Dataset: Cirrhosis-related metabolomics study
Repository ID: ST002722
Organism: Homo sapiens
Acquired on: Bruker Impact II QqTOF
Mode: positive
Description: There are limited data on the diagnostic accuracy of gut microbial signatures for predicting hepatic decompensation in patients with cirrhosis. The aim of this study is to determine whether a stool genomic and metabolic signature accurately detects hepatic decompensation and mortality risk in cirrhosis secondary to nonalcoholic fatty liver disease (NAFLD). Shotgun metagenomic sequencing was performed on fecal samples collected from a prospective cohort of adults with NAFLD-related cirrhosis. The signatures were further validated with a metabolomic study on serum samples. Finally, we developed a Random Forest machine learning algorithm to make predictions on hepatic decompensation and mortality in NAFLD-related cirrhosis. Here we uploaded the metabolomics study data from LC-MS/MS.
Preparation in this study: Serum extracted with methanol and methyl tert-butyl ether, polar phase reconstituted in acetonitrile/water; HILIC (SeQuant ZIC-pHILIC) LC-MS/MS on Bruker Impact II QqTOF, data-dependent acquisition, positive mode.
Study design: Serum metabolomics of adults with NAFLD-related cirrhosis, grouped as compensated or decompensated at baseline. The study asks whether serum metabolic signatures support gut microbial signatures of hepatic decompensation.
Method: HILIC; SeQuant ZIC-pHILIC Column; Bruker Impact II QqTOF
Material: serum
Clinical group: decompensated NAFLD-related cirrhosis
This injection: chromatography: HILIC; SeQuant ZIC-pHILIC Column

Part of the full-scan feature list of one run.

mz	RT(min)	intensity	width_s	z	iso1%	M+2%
151.097	5.80	7.9e2	55	-	-	-
166.050	5.80	7.5e2	18	-	-	-
436.253	5.80	6.9e2	59	-	-	-
562.297	5.80	6.6e2	24	-	-	-
547.302	5.80	6.3e2	27	-	-	-
300.057	5.85	3.1e3	15	-	-	-
162.022	5.85	2.3e3	24	-	-	-
560.307	5.85	2.2e3	29	-	-	-
480.346	5.85	1.8e3	85	1	49	-
542.324	5.85	1.8e3	50	1	41	-
547.358	5.85	1.4e3	50	-	-	-
570.357	5.85	1.4e3	56	-	-	-
103.112	5.85	1.2e3	64	-	-	-
585.270	5.85	1.2e3	20	1	33	-
168.033	5.85	1.0e3	24	-	-	-
772.450	5.85	1.0e3	21	-	-	-
533.326	5.85	9.6e2	24	-	-	-
644.398	5.85	7.9e2	21	-	-	-
760.434	5.85	7.4e2	20	-	-	-
500.285	5.85	5.3e2	32	-	-	-
183.102	5.85	5.2e2	24	-	-	-
167.057	5.90	2.6e3	15	-	-	-
629.395	5.90	2.3e3	15	1	46	-
518.325	5.90	2.2e3	79	-	-	-
586.358	5.90	1.5e3	27	1	41	-
125.071	5.90	1.3e3	76	-	-	-
625.372	5.90	1.1e3	24	-	-	-
496.278	5.90	1.1e3	24	-	-	-
154.051	5.90	1.0e3	18	-	-	-
517.332	5.90	9.6e2	21	-	-	-
455.297	5.90	9.0e2	27	-	-	-
538.352	5.90	8.9e2	50	-	-	-
133.032	5.90	8.5e2	35	-	-	-
810.600	5.90	7.7e2	47	-	-	-
588.375	5.90	7.5e2	21	-	-	-
536.284	5.90	6.1e2	15	-	-	-
313.084	5.95	2.4e3	15	-	-	-
169.086	5.95	8.1e2	27	-	-	-
699.441	5.95	8.1e2	20	-	-	-
411.250	5.95	6.2e2	81	-	-	-
534.323	5.95	6.2e2	18	-	-	-
159.047	5.95	6.1e2	12	-	-	-
574.363	5.95	5.1e2	18	-	-	-
930.583	5.95	3.6e2	15	-	-	-
543.280	6.00	2.2e3	17	1	31	-
185.092	6.00	2.0e3	12	-	-	-
179.038	6.00	2.0e3	35	-	-	-
508.376	6.00	1.5e3	90	-	-	-
190.108	6.00	1.4e3	17	-	-	-
451.322	6.00	1.2e3	23	-	-	-
806.569	6.00	1.1e3	84	1	70	-
561.309	6.00	1.0e3	20	-	-	-
131.119	6.00	9.4e2	87	-	-	-
181.054	6.00	6.7e2	12	-	-	-
415.211	6.00	5.8e2	29	-	-	-
541.374	6.00	5.5e2	15	-	-	-
428.279	6.00	5.3e2	21	-	-	-
409.139	6.00	5.1e2	32	-	-	-
615.374	6.05	3.0e3	17	-	-	-
116.071	6.05	1.7e3	17	-	-	-
548.372	6.05	1.1e3	61	-	-	-
480.189	6.05	1.0e3	17	-	-	-
202.108	6.05	7.0e2	23	-	-	-
126.022	6.05	6.6e2	26	-	-	-
536.335	6.05	6.4e2	27	-	-	-
204.086	6.05	6.4e2	24	-	-	-
811.601	6.05	5.9e2	29	-	-	-
476.280	6.05	5.9e2	29	-	-	-
299.138	6.10	2.8e3	29	-	-	-
614.383	6.10	1.6e3	15	-	-	-
121.123	6.10	1.2e3	41	-	-	-
377.108	6.10	9.6e2	12	-	-	-
550.388	6.10	9.1e2	44	-	-	-
142.087	6.10	7.0e2	20	-	-	-
199.083	6.10	6.5e2	26	-	-	-
476.175	6.10	5.1e2	29	-	-	-
482.360	6.14	2.3e3	90	-	-	-
198.044	6.14	1.3e3	23	-	-	-
243.125	6.14	9.8e2	35	-	-	-
693.361	6.14	9.0e2	32	-	-	-
434.167	6.14	5.5e2	17	-	-	-
315.233	6.14	4.7e2	23	-	-	-
198.076	6.19	1.8e3	20	-	-	-
151.042	6.19	1.2e3	23	-	-	-
508.340	6.19	1.2e3	61	-	-	-
556.239	6.19	1.1e3	23	-	-	-
685.428	6.19	7.9e2	23	-	-	-
584.344	6.19	7.3e2	26	-	-	-
412.210	6.19	4.7e2	17	-	-	-
196.047	6.24	1.9e3	12	-	-	-
227.103	6.24	1.6e3	46	-	-	-
467.346	6.24	8.4e2	55	-	-	-
300.143	6.24	6.7e2	20	-	-	-
563.310	6.24	6.2e2	12	-	-	-
215.103	6.24	6.0e2	14	-	-	-
710.392	6.24	4.9e2	26	-	-	-
72.044	6.24	4.1e2	17	-	-	-
217.118	6.29	1.7e3	29	-	-	-
562.325	6.29	1.3e3	20	-	-	-
502.196	6.29	9.7e2	20	-	-	-
